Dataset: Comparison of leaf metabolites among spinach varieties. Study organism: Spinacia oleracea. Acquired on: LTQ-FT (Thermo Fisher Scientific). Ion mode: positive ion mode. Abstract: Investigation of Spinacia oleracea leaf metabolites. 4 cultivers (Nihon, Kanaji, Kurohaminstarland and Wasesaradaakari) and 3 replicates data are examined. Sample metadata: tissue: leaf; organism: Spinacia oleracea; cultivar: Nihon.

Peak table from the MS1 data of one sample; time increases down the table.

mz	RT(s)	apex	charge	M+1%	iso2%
1124.716	3084	1.1e4	-	-	-
1126.688	3086	1.4e4	-	-	-
780.526	3088	1.4e4	-	-	-
541.281	3088	1.3e4	-	-	-
236.180	3088	6.8e3	-	-	-
834.540	3090	1.0e4	-	-	-
304.637	3090	8.0e3	-	-	-
761.573	3090	7.6e3	-	-	-
684.075	3090	7.2e3	-	-	-
378.030	3092	3.6e4	-	-	-
644.591	3092	2.6e4	-	-	-
740.522	3092	2.5e4	1	44	26
667.607	3092	2.0e4	-	-	-
394.330	3092	9.8e3	-	-	-
380.023	3092	8.4e3	-	-	-
377.032	3092	6.4e3	-	-	-
376.042	3094	3.2e4	-	-	-
1495.735	3094	1.4e4	-	-	-
304.641	3096	1.2e4	-	-	-
304.645	3098	6.2e3	-	-	-
1123.613	3104	1.9e4	1	64	-
1287.170	3104	1.9e4	-	-	-
380.042	3104	6.4e3	-	-	-
984.352	3106	1.2e4	-	-	-
699.596	3108	1.1e4	-	-	-
189.018	3108	1.1e4	-	-	-
1133.745	3110	5.9e3	-	-	-
767.789	3112	8.6e3	-	-	-
666.603	3114	3.8e4	-	-	-
810.433	3114	7.7e3	2	70	-
235.177	3116	2.5e4	-	-	-
553.596	3116	1.4e4	-	-	-
1288.173	3116	1.0e4	-	-	-
189.018	3116	9.4e3	-	-	-
931.559	3116	8.6e3	-	-	-
612.208	3116	8.4e3	-	-	-
377.033	3116	4.9e3	-	-	-
683.576	3118	1.5e4	-	-	-
188.019	3118	1.2e4	-	-	-
304.637	3118	6.8e3	-	-	-
810.398	3122	1.2e4	-	-	-
188.020	3122	1.2e4	-	-	-
1141.659	3122	6.7e3	-	-	-
304.645	3122	4.9e3	-	-	-
1286.168	3124	2.1e4	-	-	-
901.548	3124	1.7e4	1	71	-
599.410	3124	1.1e4	-	-	-
713.575	3124	7.6e3	-	-	-
470.357	3124	6.9e3	-	-	-
834.540	3124	4.6e3	-	-	-
984.855	3126	8.2e3	-	-	-
188.021	3126	5.1e3	-	-	-
401.284	3128	3.9e4	-	-	-
783.466	3128	1.2e4	1	44	-
402.287	3132	1.8e4	-	-	-
1125.620	3132	4.9e3	-	-	-
617.420	3134	2.0e4	1	52	-
619.436	3134	1.3e4	-	-	-
601.425	3134	1.3e4	-	-	-
1495.741	3134	1.3e4	-	-	-
1066.640	3134	1.2e4	-	-	-
1124.748	3134	5.1e3	-	-	-
379.033	3134	4.1e3	-	-	-
1123.712	3140	1.0e4	-	-	-
380.038	3142	8.4e3	-	-	-
741.526	3142	7.5e3	-	-	-
1084.692	3142	6.6e3	-	-	-
304.637	3144	5.5e3	-	-	-
761.556	3144	5.2e3	-	-	-
236.184	3152	4.3e4	-	-	-
1121.640	3152	6.3e3	-	-	-
1133.742	3154	1.0e4	-	-	-
539.625	3154	8.4e3	-	-	-
931.559	3154	6.9e3	-	-	-
684.077	3156	8.5e3	-	-	-
236.177	3156	3.6e3	-	-	-
403.312	3158	6.6e3	-	-	-
1125.619	3158	4.2e3	-	-	-
1084.690	3160	5.7e3	-	-	-
610.267	3162	5.4e3	-	-	-
541.281	3164	9.5e3	-	-	-
189.018	3164	6.8e3	-	-	-
553.930	3164	6.3e3	-	-	-
1103.703	3164	5.7e3	-	-	-
376.042	3166	2.6e4	-	-	-
610.210	3168	5.1e3	-	-	-
394.321	3170	1.2e4	-	-	-
188.019	3170	1.1e4	-	-	-
767.789	3170	1.1e4	-	-	-
610.261	3170	4.1e3	-	-	-
1043.657	3172	3.8e3	-	-	-
610.304	3172	3.3e3	-	-	-
760.554	3174	3.5e3	-	-	-
1123.712	3176	1.1e4	-	-	-
1141.659	3176	5.9e3	-	-	-
380.057	3176	2.7e3	-	-	-
700.599	3178	5.5e3	-	-	-
223.440	3178	5.0e3	-	-	-
904.567	3180	9.4e3	-	-	-
1103.700	3184	5.5e3	-	-	-
810.433	3186	6.6e3	-	-	-
612.208	3186	6.6e3	-	-	-
304.645	3186	5.9e3	-	-	-
984.854	3186	5.5e3	-	-	-
236.184	3188	4.2e4	-	-	-
743.542	3188	5.4e3	-	-	-
376.102	3190	2.6e3	-	-	-
379.038	3191	3.5e4	-	-	-
600.395	3191	1.1e4	-	-	-
299.701	3191	4.8e3	-	-	-
639.402	3193	2.8e4	1	47	-
299.710	3195	3.3e3	-	-	-
600.422	3197	1.7e4	-	-	-
655.375	3197	7.9e3	-	-	-
617.431	3197	7.5e3	-	-	-
633.414	3197	7.1e3	-	-	-
615.391	3197	4.1e3	-	-	-
1225.693	3199	5.8e3	-	-	-
1495.734	3200	7.7e3	-	-	-
811.378	3202	4.2e3	-	-	-
612.289	3204	4.5e3	-	-	-
760.555	3204	3.8e3	-	-	-
553.261	3206	1.6e4	-	-	-
903.565	3206	1.4e4	-	-	-
189.018	3206	6.2e3	-	-	-
984.854	3206	5.5e3	-	-	-
1123.742	3206	4.8e3	-	-	-
610.212	3206	3.7e3	-	-	-
852.392	3207	5.2e3	-	-	-
1114.728	3207	4.8e3	-	-	-
376.031	3211	2.4e4	-	-	-
609.263	3211	2.3e4	-	-	-
570.325	3211	9.0e3	-	-	-
403.312	3211	8.9e3	-	-	-
189.019	3211	2.6e3	-	-	-
188.019	3213	1.0e4	-	-	-
810.936	3213	3.7e3	-	-	-
189.015	3213	3.1e3	-	-	-
435.290	3215	1.6e4	-	-	-
299.706	3215	1.1e4	-	-	-
376.024	3215	4.8e3	-	-	-
235.174	3215	3.1e3	-	-	-
565.405	3216	2.7e4	1	46	-
600.396	3216	1.2e4	-	-	-
188.021	3216	7.7e3	-	-	-
299.701	3216	5.4e3	-	-	-
378.020	3216	5.0e3	-	-	-
597.394	3218	6.5e3	-	-	-
299.708	3218	6.5e3	-	-	-
600.432	3218	6.4e3	-	-	-
904.569	3220	7.7e3	-	-	-
280.248	3220	6.6e3	-	-	-
785.482	3220	6.1e3	-	-	-
609.242	3222	3.8e3	-	-	-
359.139	3222	3.5e3	-	-	-
810.901	3224	7.0e3	-	-	-
236.179	3224	4.6e3	-	-	-
699.596	3225	8.9e3	-	-	-
780.527	3225	8.5e3	-	-	-
984.856	3225	7.5e3	2	68	-
834.541	3225	5.5e3	-	-	-
1101.725	3225	5.3e3	-	-	-
380.042	3225	3.8e3	-	-	-
188.019	3227	7.9e3	-	-	-
610.267	3227	5.7e3	-	-	-
610.304	3227	2.8e3	-	-	-
1495.746	3229	5.6e3	-	-	-
983.850	3229	5.2e3	-	-	-
600.389	3229	3.7e3	-	-	-
382.029	3231	1.2e4	-	-	-
236.184	3239	4.1e4	-	-	-
741.527	3239	8.1e3	-	-	-
786.602	3239	5.6e3	-	-	-
188.019	3241	9.6e3	-	-	-
653.572	3241	8.6e3	-	-	-
813.513	3243	7.4e3	-	-	-
377.033	3243	4.4e3	-	-	-
304.636	3245	4.2e3	-	-	-
599.395	3246	7.4e3	-	-	-
570.825	3246	6.6e3	-	-	-
610.266	3246	5.6e3	-	-	-
553.596	3253	1.0e4	-	-	-
1060.682	3253	5.2e3	-	-	-
474.256	3254	3.3e4	2	63	-
928.531	3254	2.3e4	2	92	-
909.558	3254	1.2e4	1	82	-
565.404	3254	1.2e4	1	40	-
996.625	3254	1.1e4	-	-	-
726.360	3254	6.9e3	-	-	-
585.451	3257	4.2e4	1	36	-
747.504	3257	2.0e4	1	43	-
947.514	3257	1.6e4	1	54	-
926.535	3257	1.1e4	-	-	-
605.249	3257	1.1e4	-	-	-
1132.739	3257	1.1e4	1	85	-
1265.194	3257	7.2e3	-	-	-
380.038	3257	6.9e3	-	-	-
940.600	3259	3.0e4	1	48	16
1010.641	3259	6.6e3	-	-	-
926.609	3259	4.3e3	-	-	-
929.594	3259	3.6e3	-	-	-
993.510	3261	1.3e4	1	59	-
980.613	3261	6.4e3	-	-	-
235.182	3263	2.2e4	-	-	-
795.545	3263	8.6e3	2	155	-
1114.729	3263	8.1e3	-	-	-
927.539	3263	7.0e3	-	-	-
786.602	3263	5.7e3	-	-	-
379.031	3263	4.1e3	-	-	-
379.038	3265	3.5e4	-	-	-
1123.743	3265	4.2e3	-	-	-
610.268	3265	3.2e3	-	-	-
304.646	3267	3.4e3	-	-	-
810.398	3269	9.1e3	-	-	-
940.551	3269	3.1e3	-	-	-
1124.745	3273	3.1e3	-	-	-
561.842	3278	7.0e3	-	-	-
394.321	3278	5.4e3	-	-	-
377.033	3280	6.7e3	-	-	-
236.186	3280	4.4e3	-	-	-
376.057	3280	4.1e3	-	-	-
1139.586	3280	3.6e3	-	-	-
1286.169	3282	1.6e4	-	-	-
984.354	3282	7.9e3	-	-	-
1288.175	3282	7.2e3	-	-	-
683.074	3286	1.1e4	-	-	-
653.572	3286	8.2e3	-	-	-
359.139	3286	5.6e3	-	-	-
117.590	3286	4.4e3	-	-	-
811.497	3288	8.4e3	-	-	-
266.232	3288	8.1e3	-	-	-
1100.713	3288	8.0e3	-	-	-
1124.616	3290	1.0e4	-	-	-
1084.690	3290	8.0e3	-	-	-
768.124	3290	6.2e3	-	-	-
760.553	3290	4.8e3	-	-	-
897.629	3292	8.2e3	-	-	-
1043.656	3292	3.9e3	-	-	-
403.312	3294	9.3e3	-	-	-
699.596	3294	9.0e3	-	-	-
983.850	3294	6.5e3	1	77	-
885.554	3294	6.3e3	-	-	-
1114.729	3294	5.7e3	-	-	-
740.523	3296	1.6e4	1	42	-
188.019	3296	1.2e4	-	-	-
742.539	3296	1.1e4	-	-	-
402.811	3296	9.7e3	-	-	-
236.177	3296	3.7e3	-	-	-
713.576	3296	3.7e3	-	-	-
553.596	3302	3.5e4	-	-	-
571.329	3302	9.6e3	-	-	-
546.278	3302	8.2e3	-	-	-
539.618	3302	7.4e3	-	-	-
304.644	3302	7.3e3	-	-	-
541.616	3304	1.4e4	-	-	-
852.894	3304	1.3e4	-	-	-
189.017	3304	8.7e3	-	-	-
1185.650	3304	6.8e3	-	-	-
1101.637	3304	5.0e3	-	-	-
378.014	3304	3.2e3	-	-	-
394.330	3306	6.8e3	-	-	-
208.039	3306	6.4e3	-	-	-
235.182	3308	2.7e4	-	-	-
553.931	3308	1.6e4	-	-	-
540.600	3308	1.3e4	-	-	-
541.271	3308	7.7e3	-	-	-
470.357	3308	7.1e3	-	-	-
844.460	3308	5.4e3	-	-	-
188.019	3309	1.8e4	-	-	-
189.018	3309	1.7e4	-	-	-
609.242	3309	1.1e4	-	-	-
304.636	3309	9.4e3	-	-	-
188.018	3309	7.1e3	-	-	-
579.271	3309	6.5e3	-	-	-
380.037	3313	9.4e3	-	-	-
548.269	3313	7.5e3	-	-	-
539.627	3315	7.9e3	-	-	-
810.935	3319	2.4e4	-	-	-
405.460	3322	6.0e3	-	-	-
188.019	3324	1.7e4	-	-	-
405.209	3324	1.1e4	-	-	-
540.934	3324	9.4e3	-	-	-
610.261	3324	6.5e3	-	-	-
539.619	3326	1.4e4	-	-	-
551.351	3326	1.3e4	-	-	-
1495.737	3326	1.3e4	-	-	-
811.437	3326	1.2e4	-	-	-
380.028	3326	1.2e4	-	-	-
394.335	3326	9.1e3	-	-	-
359.750	3326	8.7e3	-	-	-
377.036	3326	6.8e3	-	-	-
309.997	3330	2.6e4	-	-	-
188.017	3330	7.9e3	-	-	-
755.065	3330	7.7e3	-	-	-
377.032	3330	3.7e3	-	-	-
562.336	3332	1.1e4	-	-	-
641.271	3334	7.1e3	-	-	-
1140.658	3334	5.5e3	-	-	-
610.314	3335	3.1e3	-	-	-
117.590	3337	4.8e3	-	-	-
470.357	3337	4.5e3	-	-	-
378.027	3341	3.4e4	-	-	-
188.019	3341	1.8e4	-	-	-
405.209	3341	1.2e4	-	-	-
609.242	3341	1.1e4	-	-	-
547.935	3343	9.4e3	-	-	-
986.309	3343	7.6e3	-	-	-
376.042	3345	4.0e4	-	-	-
811.401	3345	2.6e4	-	-	-
304.637	3345	1.0e4	-	-	-
269.815	3345	8.9e3	-	-	-
984.315	3345	8.1e3	-	-	-
811.940	3345	3.8e3	-	-	-
117.590	3346	6.3e3	-	-	-
1361.771	3352	4.9e3	-	-	-
307.997	3353	4.0e3	-	-	-
304.637	3355	1.3e4	-	-	-
359.748	3355	7.3e3	-	-	-
415.449	3355	5.4e3	-	-	-
188.019	3357	1.7e4	-	-	-
609.243	3357	1.1e4	-	-	-
812.921	3357	6.0e3	-	-	-
611.270	3359	4.3e3	-	-	-
382.029	3361	2.0e4	-	-	-
1361.264	3361	8.2e3	-	-	-
579.271	3361	7.2e3	-	-	-
751.071	3361	6.8e3	-	-	-
553.585	3362	4.6e3	-	-	-
378.028	3364	3.6e4	-	-	-
309.998	3364	3.0e4	-	-	-
376.023	3364	1.0e4	-	-	-
378.020	3364	8.8e3	-	-	-
405.214	3364	5.4e3	-	-	-
125.347	3366	4.1e3	-	-	-
305.139	3366	2.5e3	-	-	-
1139.656	3368	9.6e3	-	-	-
405.452	3368	8.1e3	-	-	-
269.810	3368	6.7e3	-	-	-
570.812	3368	4.7e3	-	-	-
381.046	3368	4.4e3	-	-	-
609.494	3368	3.6e3	-	-	-
1123.619	3368	3.3e3	-	-	-
641.271	3370	7.0e3	-	-	-
811.454	3370	5.3e3	-	-	-
188.019	3371	2.2e4	-	-	-
189.018	3371	1.9e4	-	-	-
810.469	3371	5.9e3	-	-	-
305.143	3371	5.9e3	-	-	-
810.308	3371	3.9e3	-	-	-
810.936	3373	2.8e4	-	-	-
359.750	3373	1.1e4	-	-	-
539.631	3373	1.0e4	-	-	-
215.850	3373	5.8e3	-	-	-
562.838	3375	7.7e3	-	-	-
307.996	3375	3.3e3	-	-	-
378.028	3377	4.2e4	-	-	-
609.243	3377	1.1e4	-	-	-
811.349	3377	5.4e3	-	-	-
189.018	3378	1.7e4	-	-	-
609.311	3378	8.6e3	-	-	-
548.270	3378	8.1e3	-	-	-
311.001	3378	5.8e3	-	-	-
611.300	3380	4.5e3	-	-	-
309.998	3386	2.9e4	-	-	-
188.020	3387	1.9e4	-	-	-
304.637	3387	1.2e4	-	-	-
812.919	3387	5.6e3	-	-	-
551.852	3393	6.1e3	-	-	-
379.032	3393	3.3e3	-	-	-
269.811	3395	8.2e3	-	-	-
1116.053	3400	5.9e3	-	-	-
609.242	3400	5.7e3	-	-	-
810.330	3400	4.1e3	2	85	-
235.182	3402	2.8e4	-	-	-
751.070	3402	6.8e3	-	-	-
613.275	3402	5.5e3	-	-	-
405.455	3403	4.8e3	-	-	-
1123.717	3405	3.3e3	-	-	-
188.019	3407	2.1e4	-	-	-
1080.890	3409	7.5e3	-	-	-
